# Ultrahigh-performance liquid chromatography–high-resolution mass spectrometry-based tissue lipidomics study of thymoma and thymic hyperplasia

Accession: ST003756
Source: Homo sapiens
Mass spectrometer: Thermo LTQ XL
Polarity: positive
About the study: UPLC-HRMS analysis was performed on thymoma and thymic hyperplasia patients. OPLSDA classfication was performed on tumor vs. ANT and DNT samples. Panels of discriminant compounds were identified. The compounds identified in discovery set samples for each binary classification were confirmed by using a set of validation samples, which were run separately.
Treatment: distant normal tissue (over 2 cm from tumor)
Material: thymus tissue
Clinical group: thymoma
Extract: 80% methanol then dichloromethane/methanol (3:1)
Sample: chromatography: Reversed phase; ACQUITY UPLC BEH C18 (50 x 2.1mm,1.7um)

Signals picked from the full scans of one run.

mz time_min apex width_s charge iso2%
102.127 0.07 5.7e5 10 - -
132.102 0.11 8.0e4 6 - -
167.013 0.12 1.4e5 23 - -
177.034 0.14 1.3e5 22 - -
102.127 0.20 6.0e5 12 - -
118.086 0.22 1.1e5 21 - -
102.127 0.32 6.1e5 4 - -
102.127 0.36 6.2e5 3 - -
102.127 0.41 6.0e5 6 - -
385.351 0.43 4.4e5 25 1 -
338.342 0.43 1.0e5 16 1 -
132.102 0.47 1.7e5 20 - -
102.128 0.48 4.1e5 3 - -
476.306 0.48 1.0e5 6 1 -
182.104 0.48 7.3e4 4 - -
104.107 0.50 1.3e7 4 1 -
204.124 0.50 1.0e6 6 1 -
116.070 0.50 7.0e5 7 1 -
344.229 0.50 6.1e5 6 1 -
388.255 0.50 4.8e5 5 1 -
432.281 0.50 2.8e5 5 1 -
114.066 0.50 2.1e5 5 - -
358.202 0.50 1.4e5 6 - -
218.139 0.50 6.6e4 5 - -
162.113 0.51 2.4e6 5 1 -
300.202 0.51 4.1e5 6 1 -
175.002 0.51 3.9e5 5 - -
166.086 0.51 3.6e5 6 1 -
305.158 0.51 3.2e5 5 1 -
261.132 0.51 2.6e5 4 - -
159.028 0.51 2.4e5 4 - -
130.159 0.51 1.8e5 4 - -
406.330 0.51 1.8e5 10 1 -
256.176 0.51 1.8e5 6 - -
349.184 0.51 1.7e5 5 - -
126.022 0.51 1.6e5 6 - -
147.076 0.51 1.5e5 6 - -
217.105 0.51 1.4e5 4 - -
195.123 0.51 8.2e4 5 - -
182.081 0.51 6.7e4 6 - -
203.151 0.51 6.6e4 3 - -
104.107 0.53 1.3e7 6 1 -
275.213 0.53 1.3e6 6 1 -
132.102 0.53 1.2e6 5 1 -
218.212 0.53 7.2e5 5 1 -
365.158 0.53 5.5e5 5 1 2
137.046 0.53 4.8e5 6 - -
292.182 0.53 4.2e5 5 1 -
409.184 0.53 3.8e5 5 1 2
321.132 0.53 3.5e5 5 1 3
132.077 0.53 3.3e5 7 - -
277.105 0.53 2.7e5 5 1 -
422.304 0.53 2.4e5 4 1 -
357.233 0.53 2.1e5 5 1 -
262.238 0.53 2.1e5 5 - -
453.208 0.53 1.2e5 5 1 -
156.042 0.53 1.0e5 4 - -
235.181 0.53 9.6e4 5 - -
120.065 0.53 7.7e4 5 - -
158.964 0.53 7.5e4 5 - -
150.058 0.53 7.4e4 5 - -
425.137 0.54 2.1e6 5 1 3
106.950 0.54 9.8e4 6 - -
409.162 0.54 8.4e4 4 - -
541.212 0.54 7.1e4 7 1 -
123.055 0.54 6.8e4 30 - -
376.256 0.54 6.7e4 6 - -
479.360 0.56 1.0e6 4 1 -
246.244 0.56 6.3e5 5 1 -
449.349 0.56 3.6e5 6 1 -
290.269 0.56 1.7e5 7 - -
530.233 0.56 1.4e5 7 1 -
404.208 0.57 1.5e6 7 1 -
518.311 0.57 7.2e5 5 1 2
437.193 0.57 5.3e5 5 1 8
839.341 0.57 4.2e5 5 1 9
398.241 0.57 2.9e5 4 1 -
228.196 0.57 8.7e4 7 - -
773.491 0.57 6.5e4 5 1 -
453.168 0.59 8.1e6 9 1 3
414.216 0.59 1.7e6 5 1 48
376.259 0.59 4.0e5 6 1 -
789.467 0.59 2.5e5 5 1 10
387.181 0.59 1.6e5 6 1 -
393.287 0.60 1.5e7 8 1 1
867.376 0.60 2.8e6 6 1 6
768.540 0.60 8.5e5 5 1 6
274.283 0.60 1.7e5 7 1 -
621.274 0.60 1.1e5 8 1 -
274.264 0.60 9.9e4 7 1 -
828.417 0.60 9.5e4 5 1 -
274.260 0.60 8.0e4 6 1 -
477.379 0.60 7.3e4 12 1 -
274.253 0.60 6.3e4 4 - -
632.254 0.60 6.3e4 8 1 -
432.239 0.62 1.8e7 9 1 2
318.301 0.62 6.2e6 7 1 1
421.318 0.62 3.0e6 8 1 1
362.327 0.62 1.2e6 8 1 -
846.441 0.62 1.9e5 7 1 10
796.567 0.62 8.5e4 7 1 -
710.458 0.62 7.9e4 4 1 -
192.139 0.62 7.2e4 7 - -
274.275 0.63 2.8e7 8 1 1
460.270 0.63 4.0e6 11 1 2
415.213 0.63 3.7e6 9 1 2
649.527 0.63 5.7e5 6 1 6
230.176 0.63 2.3e5 8 1 -
478.320 0.63 7.3e4 7 1 -
688.479 0.65 8.3e5 6 1 5
432.254 0.65 1.4e5 7 - -
432.226 0.65 9.8e4 7 1 -
283.742 0.65 6.3e4 13 - -
230.248 0.66 4.3e5 7 1 -
437.175 0.66 1.4e5 7 1 -
274.261 0.66 7.4e4 5 1 -
288.290 0.68 2.8e5 7 1 -
389.230 0.68 1.9e5 5 1 -
286.311 0.68 1.5e5 5 1 -
500.378 0.68 1.4e5 6 1 -
316.285 0.68 1.1e5 6 1 -
433.253 0.68 8.3e4 5 1 -
368.301 0.69 1.5e6 6 1 -
412.327 0.69 6.5e5 6 1 -
456.353 0.69 2.4e5 6 1 -
213.149 0.69 1.1e5 8 - -
256.264 0.69 7.9e4 6 1 -
345.203 0.69 6.2e4 7 - -
280.249 0.71 8.3e5 6 1 -
324.275 0.71 8.2e5 6 1 -
290.285 0.71 6.2e5 6 1 -
272.259 0.71 4.9e5 6 1 -
390.358 0.71 9.3e4 5 1 -
301.178 0.71 7.0e4 5 - -
346.332 0.72 7.3e5 6 1 -
263.222 0.72 2.1e5 5 1 -
307.248 0.72 7.5e4 6 - -
302.306 0.74 2.3e6 6 1 3
102.127 0.74 4.4e5 16 - -
236.222 0.74 1.3e5 6 - -
219.196 0.74 8.7e4 6 - -
317.115 0.75 1.3e5 5 1 -
616.462 0.75 7.9e4 6 1 -
279.160 0.77 8.2e5 6 1 -
488.358 0.77 5.2e5 5 1 -
528.411 0.77 4.0e5 5 1 -
296.259 0.77 2.9e5 5 1 -
532.384 0.77 2.2e5 5 1 -
572.436 0.77 2.1e5 5 1 3
214.253 0.77 1.5e5 5 1 -
316.321 0.77 1.4e5 6 1 -
400.306 0.78 1.1e6 6 1 1
444.333 0.78 9.1e5 5 1 1
440.359 0.78 9.0e5 6 1 -
484.385 0.78 6.4e5 5 1 2
396.333 0.80 1.5e6 6 1 1
356.280 0.80 6.2e5 5 1 -
172.116 0.80 8.9e4 5 - -
384.312 0.80 7.3e4 5 1 -
799.327 0.80 7.2e4 6 1 14
428.337 0.80 6.6e4 5 1 -
352.307 0.81 2.2e6 6 1 1
308.280 0.81 5.8e5 6 1 -
380.338 0.81 2.4e5 6 1 -
335.280 0.81 2.1e5 6 1 -
318.316 0.81 2.0e5 6 1 -
374.363 0.83 4.5e5 6 1 -
264.254 0.83 2.4e5 6 1 -
284.332 0.83 1.7e5 6 1 -
300.290 0.83 1.1e5 6 1 -
247.227 0.83 9.9e4 5 1 -
298.275 0.83 9.9e4 6 1 -
330.337 0.84 1.7e6 6 1 1
342.373 0.84 9.7e4 5 1 -
316.309 0.84 8.0e4 6 2 -
112.087 0.84 7.7e4 22 - -
102.127 0.86 5.2e5 8 - -
550.447 0.86 3.3e5 6 1 3
548.301 0.86 3.1e5 5 1 -
400.379 0.86 2.6e5 6 1 -
576.331 0.86 8.9e4 6 1 -
356.353 0.87 9.5e5 6 1 -
502.316 0.87 1.1e5 6 1 -
480.157 0.87 9.5e4 6 1 14
530.347 0.87 9.2e4 6 1 -
242.285 0.89 1.4e6 7 1 -
121.122 0.89 1.9e5 16 - -
501.346 0.89 1.1e5 6 1 -
523.359 0.89 9.4e4 6 2 -
479.333 0.89 7.1e4 5 2 -
429.406 0.90 8.8e5 18 1 1
852.580 0.90 7.7e4 7 1 12
260.238 0.92 3.5e5 6 1 -
352.321 0.92 2.4e5 7 1 -
720.502 0.92 1.2e5 7 1 7
764.528 0.92 1.2e5 8 1 8
808.554 0.92 1.0e5 7 1 9
397.379 0.92 6.5e4 6 1 -
632.449 0.92 6.3e4 9 1 -
384.348 0.94 2.1e6 37 1 1
102.127 0.94 5.8e5 5 1 -
496.340 0.94 1.9e5 6 1 -
676.476 0.94 1.1e5 7 1 -
534.452 0.95 1.8e5 6 1 4
232.206 0.95 1.1e5 6 1 -
336.311 0.95 7.2e4 6 - -
268.300 0.95 6.3e4 7 1 -
121.122 0.97 2.0e5 6 - -
256.300 0.97 1.6e5 9 1 -
312.363 0.98 2.9e5 6 1 -
326.379 0.98 2.2e5 6 1 -
338.342 0.98 1.1e5 35 1 -
402.394 0.98 1.0e5 6 1 -
358.369 1.00 1.5e6 7 1 1
280.264 1.02 9.7e5 9 1 -
559.520 1.02 3.8e5 6 1 3
297.291 1.02 1.3e5 8 1 -
172.116 1.03 3.3e5 6 1 2
377.212 1.03 2.6e5 6 1 5
232.173 1.03 1.2e5 6 1 -
102.127 1.05 5.3e5 11 - -
354.337 1.05 1.3e5 7 1 -
284.332 1.06 1.9e5 9 1 -
102.127 1.08 4.9e5 12 - -
270.316 1.11 2.0e6 9 1 1
537.536 1.13 3.2e5 6 1 2
256.264 1.13 2.3e5 7 1 -
561.535 1.13 6.7e4 6 1 27
524.371 1.15 8.7e4 8 1 -
298.347 1.18 1.7e5 8 1 -
619.613 1.18 9.2e4 10 1 5
563.552 1.19 3.0e6 9 1 6
282.280 1.19 2.8e6 11 1 1
299.306 1.19 4.1e5 9 1 1
260.238 1.19 1.5e5 8 1 -
189.102 1.19 1.4e5 10 1 -
304.261 1.19 1.3e5 8 1 -
406.330 1.21 4.1e5 13 1 1
228.196 1.21 1.5e5 12 1 -
482.324 1.21 1.2e5 6 1 -
244.191 1.21 1.0e5 8 1 -
344.262 1.21 7.1e4 5 1 -
565.404 1.24 8.9e4 6 1 6
284.295 1.26 6.6e4 10 1 -
138.055 1.29 6.4e4 140 - -
102.127 1.31 4.7e5 6 - -
558.437 1.34 1.2e6 7 1 2
408.384 1.34 9.8e4 9 1 -
177.034 1.36 1.2e5 39 - -
102.127 1.38 5.0e5 4 - -
298.311 1.41 2.5e5 7 1 -
177.034 1.45 1.2e5 5 - -
132.102 1.46 9.0e4 6 - -
171.149 1.46 7.2e4 56 - -
102.127 1.48 5.8e5 4 - -
174.160 1.48 8.8e4 61 - -
102.127 1.52 5.6e5 7 - -
102.127 1.55 4.8e5 4 - -
567.582 1.59 1.1e5 5 1 -
406.329 1.59 1.1e5 8 1 -
284.295 1.61 2.3e5 6 1 -
310.311 1.62 4.0e5 14 1 1
593.598 1.62 2.6e5 6 1 3
132.102 1.62 9.3e4 19 - -
619.614 1.64 2.5e5 6 1 4
391.285 1.66 2.1e5 24 1 -
167.013 1.69 1.3e5 30 - -
121.122 1.69 1.0e5 7 - -
102.127 1.71 4.7e5 4 - -
121.122 1.75 9.6e4 12 - -
326.342 1.78 7.1e4 9 1 -
312.326 1.80 1.1e5 8 1 -
102.127 1.82 5.1e5 9 - -
167.013 1.84 1.3e5 14 - -
177.034 1.84 1.3e5 7 - -
118.086 1.89 9.0e4 5 - -
102.127 1.93 5.6e5 8 - -
102.127 1.96 5.6e5 7 - -
167.013 1.96 1.4e5 12 - -
186.044 1.96 1.1e5 39 - -
177.034 1.98 1.3e5 9 - -
174.160 1.98 9.3e4 41 - -
518.375 2.00 7.1e4 7 1 3
538.144 2.04 8.6e4 8 1 14
102.127 2.05 5.8e5 8 - -
118.086 2.07 9.8e4 9 - -
102.127 2.11 5.8e5 4 - -
102.127 2.20 6.1e5 9 - -
177.034 2.20 1.3e5 5 - -
186.044 2.20 1.1e5 5 - -
121.122 2.20 9.0e4 18 - -
326.342 2.27 1.8e5 10 1 -
118.086 2.29 1.0e5 16 - -
102.127 2.36 5.7e5 4 - -
171.149 2.36 7.4e4 124 - -
186.044 2.40 1.2e5 17 - -
167.013 2.42 1.5e5 25 - -
177.034 2.42 1.3e5 16 1 -
102.127 2.44 5.9e5 7 - -
102.127 2.49 5.6e5 9 - -
118.086 2.51 9.9e4 25 - -
186.044 2.55 1.1e5 21 - -
167.013 2.56 1.4e5 8 - -
174.160 2.56 8.6e4 11 - -
132.102 2.60 8.4e4 9 - -
675.678 2.62 1.4e6 9 1 9
338.342 2.62 9.8e5 10 1 1
355.368 2.62 1.0e5 7 1 -
121.122 2.64 8.8e4 13 - -
167.013 2.69 1.4e5 12 - -
102.127 2.74 5.4e5 12 - -
102.127 2.78 5.3e5 4 - -
174.160 2.80 8.7e4 11 - -
177.034 2.83 1.4e5 27 - -
121.122 2.89 9.3e4 5 - -
102.127 2.90 5.5e5 10 - -
167.013 2.90 1.3e5 6 1 -
186.044 2.92 1.1e5 4 - -
102.127 2.94 5.6e5 3 - -
102.127 2.98 5.4e5 4 - -
102.127 2.99 5.5e5 4 - -
121.122 3.01 8.5e4 9 - -
340.357 3.01 6.6e4 8 1 -
118.086 3.03 9.0e4 7 - -
132.102 3.07 8.9e4 9 - -
174.160 3.10 9.5e4 42 - -
177.034 3.18 1.3e5 15 - -
121.122 3.18 9.0e4 7 - -
186.044 3.19 1.0e5 12 - -
132.102 3.19 8.0e4 3 - -
102.127 3.21 6.0e5 15 - -
121.122 3.27 8.5e4 7 - -
102.127 3.28 5.8e5 3 - -
102.127 3.34 6.1e5 7 - -
167.013 3.34 1.3e5 10 - -
186.044 3.34 1.0e5 26 - -
132.102 3.36 9.1e4 22 - -
102.127 3.37 5.5e5 7 - -
121.122 3.47 8.6e4 11 - -
102.127 3.48 6.2e5 12 - -
167.013 3.54 1.2e5 16 - -
118.086 3.54 9.7e4 12 - -
132.102 3.61 8.8e4 16 - -
102.127 3.65 6.0e5 10 - -
698.500 3.65 1.5e5 9 1 4
670.468 3.65 1.4e5 9 1 4
121.122 3.65 9.6e4 12 - -
177.034 3.68 1.3e5 20 - -
118.086 3.74 1.0e5 11 - -
121.122 3.74 9.3e4 4 - -
186.044 3.79 8.8e4 4 - -
177.034 3.81 1.2e5 5 - -
118.086 3.83 9.9e4 12 - -
132.102 3.83 8.4e4 16 - -
171.149 3.83 7.4e4 31 - -
102.127 3.84 6.1e5 13 - -
121.122 3.84 1.0e5 9 - -
102.127 3.93 6.0e5 4 - -
102.127 4.00 6.3e5 18 - -
102.127 4.08 6.2e5 10 - -
438.503 4.08 1.9e5 10 1 2
121.122 4.11 1.2e5 5 - -
512.504 4.13 1.0e6 8 1 3
382.405 4.16 9.0e4 7 1 -
174.160 4.18 1.0e5 34 - -
118.086 4.18 1.0e5 4 - -
132.102 4.18 9.0e4 21 - -
462.146 4.25 1.1e5 12 1 8
102.127 4.27 6.4e5 4 - -
102.127 4.32 6.7e5 12 - -
177.034 4.32 1.2e5 9 - -
132.102 4.36 9.1e4 14 - -
121.122 4.39 1.4e5 21 - -
102.127 4.48 6.9e5 5 - -
102.127 4.53 6.2e5 4 - -
118.086 4.62 1.0e5 12 - -
675.544 4.64 1.1e5 9 1 4
102.127 4.73 6.5e5 4 - -
121.122 4.73 1.6e5 21 - -
177.034 4.73 1.2e5 33 - -
102.127 4.76 6.6e5 12 - -
396.420 4.78 8.4e4 8 1 -
701.560 4.80 9.4e4 9 1 -
102.127 4.81 6.7e5 4 1 -
102.127 4.89 6.2e5 4 - -
171.149 4.90 7.8e4 224 - -
102.127 4.92 6.6e5 5 - -
118.086 4.94 1.0e5 21 - -
102.127 4.97 6.4e5 4 - -
726.530 4.99 6.2e4 6 1 7
698.500 5.01 1.1e5 6 1 5
369.352 5.03 9.8e4 3 1 -
701.560 5.04 1.4e5 5 1 4
730.539 5.09 2.1e5 9 1 6
102.127 5.11 7.0e5 8 - -
338.342 5.11 4.1e5 11 1 1
121.122 5.11 1.7e5 6 - -
189.102 5.11 1.1e5 12 1 -
675.676 5.11 9.2e4 10 1 6
406.330 5.13 3.9e5 12 1 1
